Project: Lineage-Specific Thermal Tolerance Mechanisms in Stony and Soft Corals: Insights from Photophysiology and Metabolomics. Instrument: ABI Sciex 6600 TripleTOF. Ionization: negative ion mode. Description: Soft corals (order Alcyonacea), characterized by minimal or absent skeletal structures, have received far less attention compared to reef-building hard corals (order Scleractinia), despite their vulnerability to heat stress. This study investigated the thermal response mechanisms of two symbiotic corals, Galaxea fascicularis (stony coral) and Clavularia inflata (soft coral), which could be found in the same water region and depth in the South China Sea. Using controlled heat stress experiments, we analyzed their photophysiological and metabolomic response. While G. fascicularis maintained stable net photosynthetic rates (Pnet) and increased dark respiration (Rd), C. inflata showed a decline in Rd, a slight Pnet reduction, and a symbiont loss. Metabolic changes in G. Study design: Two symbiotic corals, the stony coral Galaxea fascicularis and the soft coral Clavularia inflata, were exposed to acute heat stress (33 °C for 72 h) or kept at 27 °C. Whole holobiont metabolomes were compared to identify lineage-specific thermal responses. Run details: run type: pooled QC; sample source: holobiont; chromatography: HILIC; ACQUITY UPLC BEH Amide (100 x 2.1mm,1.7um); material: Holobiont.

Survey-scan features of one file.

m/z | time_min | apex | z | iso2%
149.036 | 1.65 | 3.4e6 | - | -
462.300 | 1.65 | 3.0e6 | - | -
341.085 | 1.65 | 7.4e5 | - | -
151.026 | 1.65 | 7.4e5 | - | -
368.118 | 1.65 | 6.2e5 | - | -
558.401 | 1.66 | 2.9e6 | 1 | -
333.058 | 1.66 | 2.9e6 | - | -
635.413 | 1.66 | 1.5e6 | - | -
83.001 | 1.66 | 1.0e6 | - | -
195.078 | 1.66 | 8.3e5 | - | -
595.334 | 1.66 | 7.4e5 | - | -
181.016 | 1.66 | 6.8e5 | - | -
270.062 | 1.66 | 6.6e5 | - | -
616.306 | 1.67 | 1.1e6 | - | -
246.062 | 1.67 | 9.2e5 | - | -
171.103 | 1.68 | 9.3e6 | 1 | -
568.280 | 1.68 | 4.8e6 | - | -
676.428 | 1.68 | 4.7e6 | 1 | -
104.025 | 1.68 | 1.4e6 | - | -
365.270 | 1.69 | 3.9e6 | 1 | -
1033.537 | 1.69 | 2.3e6 | 1 | -
621.397 | 1.69 | 7.6e5 | - | -
662.413 | 1.71 | 3.9e6 | 1 | -
347.259 | 1.71 | 1.1e6 | - | -
721.518 | 1.71 | 7.9e5 | - | -
1031.522 | 1.72 | 1.3e6 | 1 | -
722.524 | 1.72 | 1.1e6 | - | -
831.569 | 1.72 | 7.3e5 | - | -
829.570 | 1.72 | 6.2e5 | - | -
117.021 | 1.73 | 4.4e6 | - | -
130.041 | 1.73 | 3.2e6 | - | -
794.608 | 1.73 | 2.8e6 | - | -
1057.538 | 1.73 | 2.0e6 | - | -
107.036 | 1.73 | 1.9e6 | - | -
709.516 | 1.73 | 1.4e6 | - | -
569.282 | 1.73 | 1.1e6 | - | -
896.603 | 1.73 | 8.9e5 | - | -
765.567 | 1.73 | 7.3e5 | - | -
607.381 | 1.74 | 5.8e6 | 1 | -
580.363 | 1.74 | 5.1e6 | 1 | 26
1059.552 | 1.74 | 2.4e6 | 1 | -
72.045 | 1.74 | 8.3e5 | - | -
136.892 | 1.74 | 7.1e5 | - | -
584.375 | 1.74 | 6.2e5 | - | -
898.618 | 1.75 | 1.2e7 | 1 | -
870.586 | 1.75 | 4.4e6 | - | -
134.895 | 1.75 | 2.0e6 | - | -
317.063 | 1.75 | 1.8e6 | - | -
486.250 | 1.75 | 1.3e6 | - | -
189.067 | 1.75 | 1.0e6 | - | -
237.088 | 1.75 | 8.8e5 | - | -
154.051 | 1.75 | 8.4e5 | - | -
176.035 | 1.75 | 7.0e5 | - | -
100.934 | 1.75 | 6.8e5 | - | -
284.078 | 1.75 | 6.1e5 | - | -
345.094 | 1.76 | 3.0e6 | - | -
210.077 | 1.76 | 1.7e6 | - | -
652.419 | 1.76 | 9.6e5 | - | -
180.041 | 1.76 | 7.3e5 | - | -
178.026 | 1.76 | 6.6e5 | - | -
144.020 | 1.76 | 6.2e5 | - | -
274.057 | 1.77 | 1.0e7 | 1 | -
141.031 | 1.77 | 5.1e6 | - | -
884.603 | 1.77 | 3.6e6 | 1 | -
127.015 | 1.77 | 2.3e6 | - | -
157.012 | 1.77 | 1.8e6 | - | -
708.509 | 1.77 | 1.7e6 | - | -
779.584 | 1.77 | 1.6e6 | - | -
795.611 | 1.77 | 1.4e6 | - | -
707.504 | 1.77 | 8.8e5 | - | -
327.218 | 1.77 | 7.4e5 | - | -
634.381 | 1.78 | 1.6e6 | 1 | -
552.331 | 1.78 | 1.3e6 | - | -
1058.541 | 1.78 | 1.1e6 | - | -
530.370 | 1.78 | 1.1e6 | - | -
478.365 | 1.78 | 1.0e6 | - | -
108.032 | 1.78 | 8.2e5 | - | -
710.521 | 1.78 | 6.8e5 | - | -
290.052 | 1.79 | 3.4e6 | - | -
241.083 | 1.79 | 2.9e6 | - | -
667.334 | 1.79 | 8.9e5 | - | -
206.022 | 1.79 | 8.2e5 | - | -
172.063 | 1.79 | 7.6e5 | - | -
196.011 | 1.80 | 7.0e6 | - | -
735.534 | 1.80 | 2.4e6 | - | -
125.036 | 1.80 | 9.5e5 | - | -
330.083 | 1.80 | 8.5e5 | - | -
366.131 | 1.80 | 7.9e5 | - | -
265.083 | 1.80 | 7.5e5 | - | -
169.026 | 1.80 | 6.4e5 | - | -
871.590 | 1.81 | 2.3e6 | - | -
739.516 | 1.81 | 1.2e6 | - | -
727.504 | 1.81 | 9.5e5 | - | -
248.582 | 1.81 | 8.9e5 | - | -
403.189 | 1.81 | 8.2e5 | - | -
167.046 | 1.81 | 7.2e5 | - | -
98.976 | 1.81 | 6.6e5 | - | -
437.304 | 1.83 | 5.6e6 | 1 | -
228.052 | 1.83 | 3.7e6 | - | -
903.604 | 1.83 | 3.3e6 | 1 | -
201.150 | 1.83 | 1.9e6 | - | -
641.318 | 1.83 | 1.9e6 | 1 | -
766.576 | 1.83 | 1.7e6 | - | -
1035.550 | 1.83 | 1.2e6 | - | -
159.043 | 1.83 | 7.7e5 | - | -
636.396 | 1.83 | 7.5e5 | - | -
449.150 | 1.83 | 7.2e5 | - | -
227.068 | 1.83 | 6.7e5 | - | -
548.408 | 1.83 | 6.4e5 | - | -
308.063 | 1.84 | 2.6e6 | - | -
545.253 | 1.84 | 2.2e6 | - | -
126.031 | 1.84 | 7.5e5 | - | -
148.052 | 1.84 | 7.3e5 | - | -
613.287 | 1.85 | 1.3e7 | 1 | -
86.001 | 1.85 | 9.5e5 | - | -
85.008 | 1.85 | 8.3e5 | - | -
572.273 | 1.85 | 7.7e5 | - | -
615.302 | 1.86 | 3.5e6 | - | -
595.334 | 1.86 | 1.9e6 | - | -
115.051 | 1.86 | 1.1e6 | - | -
740.521 | 1.86 | 8.7e5 | - | -
505.375 | 1.86 | 8.0e5 | - | -
369.130 | 1.87 | 1.2e7 | 1 | -
902.600 | 1.87 | 4.9e6 | - | -
208.062 | 1.87 | 4.2e6 | - | -
552.282 | 1.87 | 2.2e6 | - | -
914.658 | 1.87 | 1.3e6 | - | -
145.016 | 1.87 | 1.0e6 | - | -
767.580 | 1.87 | 8.8e5 | - | -
546.256 | 1.87 | 8.4e5 | - | -
784.573 | 1.87 | 6.9e5 | - | -
240.028 | 1.87 | 6.6e5 | - | -
900.631 | 1.88 | 3.2e6 | - | -
509.275 | 1.88 | 3.1e6 | 1 | -
574.189 | 1.88 | 2.5e6 | - | -
854.629 | 1.88 | 9.6e5 | - | -
104.007 | 1.89 | 6.8e6 | - | -
236.990 | 1.89 | 5.8e6 | - | -
280.058 | 1.89 | 4.3e6 | - | -
558.194 | 1.89 | 2.7e6 | - | -
423.289 | 1.89 | 2.4e6 | - | -
355.078 | 1.89 | 2.2e6 | - | -
80.965 | 1.89 | 2.2e6 | - | -
541.269 | 1.89 | 1.9e6 | - | -
588.205 | 1.89 | 1.9e6 | - | -
552.227 | 1.89 | 1.8e6 | - | -
260.942 | 1.89 | 1.2e6 | - | -
228.997 | 1.89 | 9.3e5 | - | -
340.899 | 1.90 | 1.4e7 | - | -
294.910 | 1.90 | 9.9e6 | - | -
170.997 | 1.90 | 9.0e6 | - | -
337.899 | 1.90 | 8.9e6 | - | -
253.093 | 1.90 | 3.4e6 | - | -
378.094 | 1.90 | 2.0e6 | - | -
526.168 | 1.90 | 1.7e6 | - | -
293.916 | 1.90 | 1.3e6 | - | -
208.036 | 1.90 | 1.2e6 | - | -
212.956 | 1.90 | 1.2e6 | - | -
450.334 | 1.90 | 1.2e6 | - | -
283.094 | 1.90 | 8.8e5 | - | -
152.986 | 1.91 | 1.4e7 | - | -
289.913 | 1.91 | 5.8e6 | - | -
273.186 | 1.91 | 2.0e6 | - | -
409.273 | 1.91 | 1.7e6 | - | -
118.965 | 1.91 | 1.7e6 | - | -
602.464 | 1.91 | 1.6e6 | - | -
706.475 | 1.91 | 1.5e6 | - | -
533.233 | 1.91 | 1.4e6 | - | -
692.460 | 1.91 | 1.4e6 | - | -
781.279 | 1.91 | 1.3e6 | - | -
511.291 | 1.91 | 1.2e6 | - | -
205.025 | 1.91 | 1.1e6 | - | -
97.029 | 1.93 | 1.1e7 | - | -
309.207 | 1.93 | 3.0e6 | - | -
181.062 | 1.93 | 2.6e6 | - | -
260.078 | 1.93 | 2.0e6 | - | -
818.592 | 1.93 | 1.9e6 | - | -
350.205 | 1.93 | 1.6e6 | - | -
248.963 | 1.93 | 1.6e6 | - | -
381.097 | 1.93 | 1.5e6 | - | -
126.020 | 1.93 | 1.4e6 | - | -
272.078 | 1.93 | 1.4e6 | - | -
522.273 | 1.93 | 1.4e6 | - | -
214.954 | 1.93 | 1.0e6 | - | -
337.239 | 1.94 | 5.6e6 | - | -
307.192 | 1.94 | 5.5e6 | 1 | -
347.186 | 1.94 | 4.1e6 | - | -
517.305 | 1.94 | 3.4e6 | - | -
335.223 | 1.94 | 3.4e6 | - | -
267.983 | 1.94 | 2.9e6 | - | -
796.631 | 1.94 | 2.8e6 | 1 | -
165.990 | 1.94 | 2.8e6 | - | -
588.449 | 1.94 | 2.5e6 | - | -
901.645 | 1.94 | 2.2e6 | - | -
193.000 | 1.94 | 2.2e6 | - | -
319.228 | 1.94 | 2.2e6 | - | -
260.041 | 1.94 | 2.1e6 | - | -
181.042 | 1.94 | 2.1e6 | - | -
73.018 | 1.94 | 1.5e6 | - | -
491.290 | 1.94 | 1.4e6 | - | -
